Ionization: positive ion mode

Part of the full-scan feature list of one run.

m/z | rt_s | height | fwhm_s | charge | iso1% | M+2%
571.243 | 619 | 2.0e1 | 8 | - | - | -
113.018 | 619 | 1.3e1 | 17 | - | - | -
185.989 | 619 | 1.5e1 | 9 | - | - | -
213.891 | 619 | 1.2e1 | 5 | - | - | -
700.373 | 620 | 3.7e1 | 4 | - | - | -
182.982 | 620 | 2.3e1 | 4 | - | - | -
115.969 | 620 | 2.3e1 | 6 | - | - | -
515.327 | 621 | 2.4e1 | 2 | - | - | -
112.519 | 621 | 1.7e1 | 10 | - | - | -
516.321 | 621 | 1.6e1 | 5 | - | - | -
169.987 | 621 | 1.1e1 | 6 | - | - | -
184.992 | 622 | 1.5e1 | 2 | - | - | -
677.379 | 622 | 3.0e1 | 5 | 1 | 37 | -
368.652 | 622 | 1.7e1 | 8 | - | - | -
365.649 | 622 | 1.2e1 | 8 | - | - | -
477.285 | 623 | 5.7e1 | 9 | - | - | -
366.658 | 623 | 1.8e1 | 5 | - | - | -
516.308 | 623 | 1.6e1 | 5 | - | - | -
113.967 | 624 | 6.1e1 | 55 | - | - | -
1032.526 | 624 | 1.6e1 | 3 | - | - | -
706.321 | 624 | 1.4e1 | 2 | - | - | -
130.969 | 624 | 3.6e1 | 10 | - | - | -
732.306 | 624 | 1.8e1 | 7 | - | - | -
286.628 | 624 | 1.1e1 | 7 | - | - | -
492.275 | 625 | 3.7e1 | 8 | - | - | -
474.263 | 625 | 1.0e1 | 6 | - | - | -
354.277 | 625 | 5.9e1 | 6 | - | - | -
700.360 | 625 | 3.9e1 | 6 | - | - | -
367.657 | 625 | 2.8e1 | 6 | - | - | -
515.320 | 625 | 2.3e1 | 3 | - | - | -
243.215 | 625 | 1.6e1 | 4 | - | - | -
733.291 | 625 | 1.3e1 | 4 | - | - | -
158.003 | 626 | 1.7e1 | 3 | - | - | -
617.255 | 626 | 1.6e1 | 4 | - | - | -
159.973 | 627 | 1.3e1 | 4 | - | - | -
128.953 | 627 | 3.2e1 | 4 | - | - | -
355.288 | 627 | 1.4e1 | 6 | - | - | -
240.102 | 628 | 1.1e1 | 7 | - | - | -
521.286 | 628 | 3.6e1 | 4 | - | - | -
185.990 | 628 | 1.1e1 | 4 | - | - | -
130.972 | 629 | 2.9e1 | 4 | - | - | -
113.968 | 630 | 5.4e1 | 5 | - | - | -
110.020 | 630 | 4.5e1 | 30 | - | - | -
354.277 | 631 | 5.7e1 | 15 | - | - | -
367.154 | 631 | 4.4e1 | 11 | - | - | -
139.991 | 631 | 3.4e1 | 12 | - | - | -
111.984 | 631 | 1.9e1 | 10 | - | - | -
659.368 | 631 | 1.8e1 | 4 | - | - | -
677.382 | 631 | 1.6e1 | 4 | - | - | -
112.524 | 631 | 1.0e1 | 4 | - | - | -
100.510 | 632 | 3.7e1 | 39 | - | - | -
700.374 | 632 | 2.9e1 | 8 | - | - | -
286.632 | 632 | 1.1e1 | 6 | - | - | -
700.360 | 632 | 3.2e1 | 5 | - | - | -
367.662 | 632 | 1.5e1 | 10 | - | - | -
186.959 | 633 | 3.0e1 | 4 | - | - | -
571.242 | 633 | 1.1e1 | 6 | - | - | -
130.011 | 633 | 9.1e0 | 6 | - | - | -
477.289 | 633 | 5.3e1 | 18 | - | - | -
368.156 | 634 | 2.3e1 | 5 | - | - | -
577.285 | 634 | 1.8e1 | 3 | - | - | -
595.297 | 634 | 3.5e1 | 12 | - | - | -
701.349 | 634 | 1.8e1 | 11 | - | - | -
128.953 | 635 | 3.3e1 | 8 | - | - | -
241.891 | 635 | 2.1e1 | 3 | - | - | -
468.325 | 635 | 1.6e1 | 11 | - | - | -
112.965 | 635 | 1.4e1 | 11 | - | - | -
731.291 | 635 | 3.5e1 | 4 | - | - | -
111.981 | 635 | 1.4e1 | 5 | - | - | -
492.283 | 636 | 3.9e1 | 9 | - | - | -
515.326 | 636 | 2.0e1 | 5 | 1 | 24 | -
521.276 | 636 | 3.2e1 | 4 | - | - | -
113.017 | 636 | 1.3e1 | 5 | - | - | -
649.223 | 636 | 1.3e1 | 3 | - | - | -
286.124 | 636 | 1.2e1 | 4 | - | - | -
110.017 | 637 | 3.3e1 | 2 | - | - | -
130.969 | 637 | 2.8e1 | 8 | - | - | -
138.982 | 637 | 1.0e1 | 4 | - | - | -
452.251 | 637 | 2.1e1 | 11 | - | - | -
700.377 | 638 | 2.0e1 | 4 | - | - | -
577.291 | 638 | 1.9e1 | 3 | - | - | -
115.967 | 638 | 1.7e1 | 4 | - | - | -
705.334 | 638 | 1.2e1 | 7 | - | - | -
617.259 | 640 | 1.8e1 | 4 | - | - | -
659.366 | 640 | 1.4e1 | 7 | - | - | -
241.891 | 641 | 2.1e1 | 5 | - | - | -
286.626 | 641 | 1.1e1 | 5 | - | - | -
731.294 | 642 | 3.9e1 | 5 | 1 | 42 | -
143.965 | 642 | 2.4e1 | 18 | - | - | -
130.013 | 642 | 1.1e1 | 7 | - | - | -
142.961 | 642 | 1.1e1 | 3 | - | - | -
159.971 | 643 | 1.6e1 | 5 | - | - | -
112.519 | 644 | 1.7e1 | 16 | - | - | -
100.013 | 644 | 1.3e1 | 10 | - | - | -
130.969 | 645 | 2.8e1 | 6 | - | - | -
111.521 | 645 | 2.3e1 | 16 | - | - | -
336.269 | 645 | 1.3e1 | 3 | - | - | -
111.986 | 645 | 1.0e1 | 2 | - | - | -
182.987 | 646 | 2.3e1 | 5 | - | - | -
102.093 | 646 | 1.4e1 | 6 | - | - | -
139.988 | 647 | 3.2e1 | 7 | - | - | -
477.280 | 647 | 4.5e1 | 6 | - | - | -
128.955 | 647 | 3.1e1 | 26 | - | - | -
100.511 | 648 | 3.8e1 | 10 | - | - | -
201.014 | 648 | 2.4e1 | 4 | - | - | -
117.964 | 649 | 1.1e1 | 2 | - | - | -
112.964 | 649 | 1.3e1 | 7 | - | - | -
139.991 | 651 | 3.2e1 | 5 | - | - | -
130.972 | 652 | 2.9e1 | 8 | - | - | -
520.270 | 652 | 2.4e1 | 7 | - | - | -
113.017 | 652 | 1.0e1 | 6 | - | - | -
111.522 | 654 | 2.4e1 | 11 | - | - | -
331.144 | 655 | 2.1e1 | 8 | - | - | -
184.988 | 655 | 2.3e1 | 7 | - | - | -
595.276 | 656 | 1.1e1 | 4 | - | - | -
186.968 | 657 | 3.4e1 | 2 | - | - | -
577.294 | 657 | 1.8e1 | 4 | - | - | -
182.989 | 658 | 2.2e1 | 6 | - | - | -
1016.566 | 658 | 1.1e1 | 4 | - | - | -
113.021 | 658 | 1.5e1 | 5 | - | - | -
159.974 | 658 | 1.2e1 | 4 | - | - | -
371.366 | 659 | 2.3e1 | 6 | - | - | -
201.008 | 659 | 2.0e1 | 5 | - | - | -
279.223 | 659 | 1.4e1 | 5 | - | - | -
117.959 | 660 | 1.7e1 | 7 | - | - | -
331.150 | 661 | 1.9e1 | 4 | - | - | -
155.000 | 661 | 1.9e1 | 4 | - | - | -
355.298 | 661 | 1.1e1 | 7 | - | - | -
115.969 | 662 | 2.8e1 | 4 | - | - | -
243.893 | 663 | 1.1e1 | 8 | - | - | -
111.981 | 663 | 1.0e1 | 4 | - | - | -
112.966 | 663 | 1.3e1 | 9 | - | - | -
130.969 | 664 | 2.7e1 | 13 | - | - | -
182.992 | 664 | 2.1e1 | 4 | - | - | -
701.389 | 664 | 1.0e1 | 4 | - | - | -
186.955 | 664 | 3.2e1 | 5 | - | - | -
111.519 | 665 | 2.7e1 | 3 | - | - | -
337.276 | 665 | 1.3e1 | 5 | - | - | -
182.985 | 666 | 3.0e1 | 13 | - | - | -
259.214 | 666 | 2.6e1 | 4 | - | - | -
467.128 | 666 | 2.0e1 | 3 | - | - | -
528.249 | 666 | 1.7e1 | 9 | - | - | -
470.243 | 667 | 2.4e1 | 4 | - | - | -
307.195 | 667 | 1.7e1 | 5 | - | - | -
1009.526 | 667 | 3.4e1 | 8 | - | - | -
291.204 | 667 | 1.7e1 | 2 | - | - | -
563.179 | 667 | 1.6e1 | 5 | - | - | -
559.181 | 668 | 5.0e1 | 8 | - | - | -
302.980 | 668 | 1.6e1 | 8 | - | - | -
527.246 | 668 | 5.4e1 | 13 | - | - | -
561.179 | 668 | 3.7e1 | 12 | - | - | -
469.242 | 669 | 5.8e1 | 9 | - | - | -
184.993 | 669 | 2.2e1 | 4 | - | - | -
494.336 | 669 | 1.6e1 | 5 | - | - | -
263.246 | 669 | 1.0e1 | 3 | - | - | -
337.276 | 669 | 5.1e1 | 6 | - | - | -
982.554 | 669 | 3.5e1 | 3 | - | - | -
532.220 | 669 | 1.4e1 | 3 | - | - | -
278.235 | 669 | 1.1e1 | 4 | - | - | -
158.963 | 670 | 5.0e1 | 8 | - | - | -
480.315 | 670 | 4.1e1 | 5 | - | - | -
983.536 | 670 | 2.1e1 | 5 | - | - | -
112.520 | 670 | 1.6e1 | 12 | - | - | -
277.224 | 670 | 5.3e1 | 3 | - | - | -
130.966 | 670 | 1.6e1 | 4 | - | - | -
117.964 | 670 | 1.6e1 | 3 | - | - | -
335.259 | 671 | 2.3e1 | 4 | - | - | -
338.272 | 671 | 1.7e1 | 4 | - | - | -
982.534 | 671 | 2.9e1 | 9 | - | - | -
128.955 | 671 | 2.5e1 | 16 | - | - | -
452.247 | 672 | 5.0e1 | 7 | - | - | -
158.965 | 672 | 5.0e1 | 2 | - | - | -
1010.516 | 672 | 2.3e1 | 4 | - | - | -
287.635 | 672 | 2.2e1 | 3 | - | - | -
240.104 | 672 | 2.7e1 | 9 | - | - | -
101.069 | 672 | 1.1e1 | 11 | - | - | -
410.205 | 672 | 9.1e0 | 5 | - | - | -
619.254 | 673 | 2.7e1 | 4 | 1 | 53 | -
542.334 | 673 | 2.0e1 | 4 | - | - | -
1024.588 | 673 | 2.0e1 | 5 | - | - | -
288.638 | 673 | 1.7e1 | 7 | - | - | -
113.019 | 673 | 1.6e1 | 9 | - | - | -
111.981 | 673 | 1.4e1 | 6 | - | - | -
115.964 | 673 | 2.2e1 | 12 | - | - | -
184.991 | 673 | 2.2e1 | 12 | - | - | -
100.014 | 673 | 1.4e1 | 8 | - | - | -
982.548 | 674 | 3.2e1 | 5 | - | - | -
184.987 | 674 | 2.5e1 | 9 | - | - | -
494.330 | 674 | 1.1e1 | 4 | - | - | -
469.234 | 675 | 5.5e1 | 8 | - | - | -
506.258 | 675 | 4.2e1 | 6 | - | - | -
145.957 | 675 | 1.2e1 | 4 | - | - | -
471.158 | 675 | 2.0e1 | 4 | - | - | -
521.800 | 676 | 1.9e1 | 3 | - | - | -
412.214 | 676 | 2.7e1 | 9 | - | - | -
143.960 | 676 | 2.5e1 | 5 | - | - | -
335.167 | 676 | 1.3e1 | 6 | - | - | -
537.301 | 677 | 5.7e1 | 3 | - | - | -
560.394 | 677 | 4.8e1 | 3 | - | - | -
532.352 | 677 | 4.3e1 | 3 | - | - | -
300.984 | 677 | 1.1e1 | 3 | - | - | -
497.317 | 678 | 5.8e1 | 13 | 1 | 39 | -
182.976 | 678 | 2.6e1 | 5 | - | - | -
263.240 | 678 | 1.2e1 | 3 | - | - | -
201.009 | 679 | 2.1e1 | 4 | - | - | -
241.891 | 679 | 1.6e1 | 3 | - | - | -
545.803 | 680 | 1.3e1 | 4 | - | - | -
145.943 | 680 | 1.3e1 | 5 | - | - | -
111.987 | 680 | 1.4e1 | 3 | - | - | -
113.968 | 681 | 4.9e1 | 36 | - | - | -
636.207 | 681 | 2.1e1 | 5 | - | - | -
571.237 | 681 | 1.2e1 | 5 | - | - | -
581.291 | 681 | 3.1e1 | 4 | - | - | -
111.522 | 681 | 2.7e1 | 12 | - | - | -
287.634 | 681 | 1.9e1 | 3 | - | - | -
452.244 | 682 | 5.2e1 | 3 | - | - | -
158.965 | 682 | 5.1e1 | 10 | - | - | -
288.633 | 682 | 2.3e1 | 3 | - | - | -
568.242 | 682 | 2.0e1 | 4 | - | - | -
112.522 | 682 | 1.1e1 | 5 | - | - | -
262.230 | 682 | 1.0e1 | 4 | - | - | -
139.991 | 683 | 3.4e1 | 28 | - | - | -
113.019 | 683 | 1.4e1 | 6 | - | - | -
101.072 | 683 | 1.1e1 | 7 | - | - | -
480.308 | 684 | 4.4e1 | 4 | - | - | -
158.009 | 684 | 1.2e1 | 6 | - | - | -
143.964 | 685 | 2.5e1 | 21 | - | - | -
128.950 | 685 | 1.9e1 | 10 | - | - | -
632.203 | 686 | 5.3e1 | 12 | - | - | -
354.274 | 686 | 3.9e1 | 5 | - | - | -
535.221 | 686 | 1.5e1 | 6 | - | - | -
538.299 | 686 | 1.5e1 | 5 | - | - | -
633.205 | 686 | 4.8e1 | 5 | - | - | -
561.273 | 686 | 4.0e1 | 6 | - | - | -
982.567 | 686 | 1.4e1 | 4 | - | - | -
505.262 | 687 | 3.4e1 | 3 | - | - | -
581.284 | 687 | 2.1e1 | 3 | - | - | -
498.321 | 687 | 1.9e1 | 3 | - | - | -
546.366 | 688 | 4.1e1 | 4 | - | - | -
558.175 | 688 | 2.2e1 | 4 | - | - | -
288.636 | 688 | 1.7e1 | 4 | - | - | -
560.381 | 688 | 3.2e1 | 6 | - | - | -
182.982 | 688 | 2.6e1 | 4 | - | - | -
115.967 | 688 | 2.1e1 | 14 | - | - | -
102.091 | 688 | 1.2e1 | 6 | - | - | -
334.248 | 689 | 2.4e1 | 8 | - | - | -
482.318 | 689 | 2.2e1 | 4 | - | - | -
229.044 | 689 | 1.3e1 | 5 | - | - | -
489.257 | 689 | 4.3e1 | 5 | - | - | -
638.226 | 689 | 1.4e1 | 4 | - | - | -
158.968 | 690 | 4.2e1 | 3 | - | - | -
165.992 | 690 | 1.6e1 | 4 | - | - | -
112.519 | 690 | 1.5e1 | 10 | - | - | -
140.997 | 690 | 1.4e1 | 5 | - | - | -
247.059 | 690 | 1.3e1 | 3 | - | - | -
145.958 | 690 | 1.2e1 | 4 | - | - | -
507.279 | 691 | 5.4e1 | 16 | - | - | -
158.000 | 691 | 1.3e1 | 6 | - | - | -
139.992 | 691 | 3.6e1 | 13 | - | - | -
571.232 | 691 | 1.5e1 | 6 | - | - | -
241.890 | 692 | 2.3e1 | 8 | - | - | -
275.205 | 692 | 1.2e1 | 5 | - | - | -
497.313 | 692 | 2.5e1 | 3 | - | - | -
113.016 | 692 | 1.5e1 | 7 | - | - | -
354.281 | 693 | 4.5e1 | 18 | - | - | -
452.249 | 693 | 3.2e1 | 9 | - | - | -
537.301 | 693 | 6.0e1 | 8 | - | - | -
471.158 | 693 | 1.9e1 | 5 | - | - | -
532.349 | 694 | 4.5e1 | 6 | 1 | 52 | -
480.302 | 694 | 2.6e1 | 6 | - | - | -
568.244 | 694 | 2.1e1 | 11 | - | - | -
558.174 | 695 | 2.1e1 | 4 | - | - | -
112.517 | 695 | 2.0e1 | 5 | - | - | -
100.010 | 695 | 1.4e1 | 7 | - | - | -
156.995 | 695 | 9.6e0 | 4 | - | - | -
309.216 | 695 | 1.5e1 | 5 | - | - | -
501.277 | 695 | 1.4e1 | 6 | - | - | -
229.047 | 695 | 1.0e1 | 6 | - | - | -
560.387 | 696 | 2.8e1 | 5 | - | - | -
334.255 | 696 | 2.2e1 | 5 | - | - | -
112.521 | 696 | 1.5e1 | 7 | - | - | -
286.129 | 696 | 1.2e1 | 5 | - | - | -
158.964 | 697 | 4.8e1 | 15 | - | - | -
201.012 | 697 | 1.5e1 | 5 | - | - | -
515.321 | 697 | 1.2e1 | 8 | - | - | -
130.971 | 697 | 2.2e1 | 13 | - | - | -
529.254 | 697 | 2.1e1 | 4 | - | - | -
505.260 | 698 | 3.2e1 | 4 | - | - | -
186.965 | 698 | 2.5e1 | 4 | - | - | -
287.130 | 698 | 1.6e1 | 7 | - | - | -
506.272 | 698 | 1.7e1 | 6 | - | - | -
635.201 | 698 | 1.6e1 | 12 | - | - | -
581.288 | 698 | 1.1e1 | 4 | - | - | -
101.014 | 698 | 1.0e1 | 4 | - | - | -
113.965 | 699 | 4.1e1 | 5 | - | - | -
102.091 | 699 | 1.1e1 | 5 | - | - | -
560.192 | 699 | 2.1e1 | 7 | - | - | -
508.269 | 699 | 1.7e1 | 7 | - | - | -
490.253 | 699 | 1.3e1 | 3 | - | - | -
110.020 | 700 | 3.8e1 | 125 | - | - | -
533.366 | 700 | 1.4e1 | 7 | - | - | -
145.956 | 700 | 1.4e1 | 6 | - | - | -
139.987 | 700 | 3.7e1 | 7 | - | - | -
117.968 | 700 | 1.1e1 | 2 | - | - | -
559.156 | 700 | 1.0e1 | 3 | - | - | -
619.284 | 701 | 2.2e1 | 9 | - | - | -
598.318 | 701 | 2.7e1 | 3 | - | - | -
243.218 | 701 | 1.6e1 | 6 | - | - | -
339.293 | 701 | 1.0e1 | 6 | - | - | -
115.968 | 702 | 2.4e1 | 14 | - | - | -
100.014 | 702 | 1.1e1 | 8 | - | - | -
580.301 | 702 | 3.4e1 | 5 | - | - | -
653.222 | 702 | 1.6e1 | 6 | - | - | -
354.282 | 703 | 4.6e1 | 7 | - | - | -
144.987 | 703 | 1.1e1 | 4 | - | - | -
184.987 | 703 | 2.9e1 | 9 | - | - | -
184.991 | 704 | 2.5e1 | 4 | - | - | -
101.072 | 705 | 1.3e1 | 10 | - | - | -
338.286 | 706 | 3.5e1 | 12 | - | - | -
478.292 | 706 | 1.5e1 | 4 | - | - | -
140.962 | 706 | 1.4e1 | 4 | - | - | -
241.891 | 708 | 2.2e1 | 7 | - | - | -
100.012 | 708 | 1.3e1 | 9 | - | - | -
496.343 | 709 | 5.4e1 | 5 | - | - | -
112.519 | 709 | 1.6e1 | 9 | - | - | -
366.374 | 709 | 1.7e1 | 2 | - | - | -
241.882 | 710 | 1.9e1 | 6 | - | - | -
143.963 | 712 | 3.6e1 | 12 | - | - | -
280.239 | 712 | 2.9e1 | 5 | - | - | -
478.306 | 712 | 1.4e1 | 4 | - | - | -
101.072 | 712 | 1.4e1 | 4 | - | - | -
140.962 | 712 | 1.2e1 | 9 | - | - | -
112.519 | 713 | 2.0e1 | 9 | - | - | -
165.990 | 713 | 1.1e1 | 5 | - | - | -
243.895 | 713 | 1.2e1 | 4 | - | - | -
459.343 | 713 | 1.1e1 | 3 | - | - | -
128.958 | 714 | 2.2e1 | 14 | - | - | -
497.345 | 714 | 1.4e1 | 4 | - | - | -
586.459 | 714 | 1.0e1 | 5 | - | - | -
113.967 | 714 | 4.6e1 | 83 | - | - | -
111.978 | 714 | 1.6e1 | 5 | - | - | -
128.953 | 714 | 1.4e1 | 4 | - | - | -
366.379 | 715 | 1.7e1 | 6 | - | - | -
455.217 | 715 | 1.2e1 | 4 | - | - | -
572.438 | 715 | 4.1e1 | 5 | - | - | -
158.006 | 715 | 1.1e1 | 4 | - | - | -
496.348 | 716 | 5.3e1 | 12 | - | - | -
111.521 | 716 | 2.7e1 | 10 | - | - | -
556.436 | 716 | 1.3e1 | 5 | - | - | -
529.431 | 717 | 2.6e1 | 4 | - | - | -
100.014 | 717 | 1.5e1 | 20 | - | - | -
616.465 | 717 | 1.5e1 | 6 | - | - | -
489.158 | 717 | 2.3e1 | 3 | - | - | -
471.253 | 717 | 1.6e1 | 3 | - | - | -
100.011 | 717 | 1.0e1 | 6 | - | - | -
425.376 | 718 | 1.5e1 | 2 | - | - | -
467.358 | 719 | 4.4e1 | 4 | - | - | -
261.227 | 719 | 2.6e1 | 3 | - | - | -
201.010 | 719 | 1.7e1 | 3 | - | - | -
313.247 | 719 | 4.8e1 | 4 | - | - | -
416.308 | 719 | 1.3e1 | 6 | - | - | -
425.366 | 720 | 2.5e1 | 4 | - | - | -
130.965 | 720 | 2.4e1 | 4 | - | - | -
140.999 | 720 | 2.3e1 | 8 | - | - | -
438.368 | 720 | 1.6e1 | 3 | - | - | -
269.214 | 720 | 1.2e1 | 4 | - | - | -
498.405 | 720 | 5.0e1 | 10 | - | - | -
313.242 | 720 | 5.0e1 | 6 | - | - | -
415.313 | 720 | 4.7e1 | 7 | - | - | -
158.964 | 720 | 3.9e1 | 6 | - | - | -
437.355 | 720 | 2.0e1 | 6 | - | - | -
468.388 | 721 | 5.8e1 | 5 | - | - | -
101.506 | 721 | 1.1e1 | 4 | - | - | -
165.996 | 721 | 1.1e1 | 4 | - | - | -
138.977 | 721 | 9.3e0 | 7 | - | - | -
489.343 | 721 | 4.7e1 | 10 | - | - | -
115.965 | 721 | 2.7e1 | 7 | - | - | -
241.886 | 721 | 2.4e1 | 9 | - | - | -
139.995 | 722 | 3.8e1 | 5 | - | - | -
577.407 | 722 | 1.1e1 | 6 | - | - | -
352.313 | 723 | 4.1e1 | 10 | - | - | -
572.438 | 723 | 2.9e1 | 4 | - | - | -
511.394 | 723 | 2.1e1 | 12 | - | - | -
145.955 | 724 | 1.7e1 | 5 | - | - | -
573.449 | 724 | 1.3e1 | 7 | - | - | -
441.366 | 724 | 4.3e1 | 5 | - | - | -
352.307 | 724 | 3.1e1 | 5 | - | - | -
529.421 | 724 | 2.1e1 | 4 | - | - | -
128.959 | 724 | 1.9e1 | 6 | - | - | -
112.966 | 724 | 1.2e1 | 4 | - | - | -
185.986 | 724 | 1.0e1 | 12 | - | - | -
529.431 | 725 | 2.8e1 | 5 | - | - | -
138.986 | 725 | 1.1e1 | 4 | - | - | -
126.964 | 725 | 1.1e1 | 7 | - | - | -
533.369 | 726 | 2.8e1 | 6 | - | - | -
446.319 | 726 | 2.6e1 | 7 | - | - | -
144.989 | 726 | 1.2e1 | 10 | - | - | -
468.392 | 726 | 6.0e1 | 12 | - | - | -
485.393 | 726 | 3.7e1 | 4 | - | - | -
425.371 | 726 | 2.5e1 | 4 | - | - | -
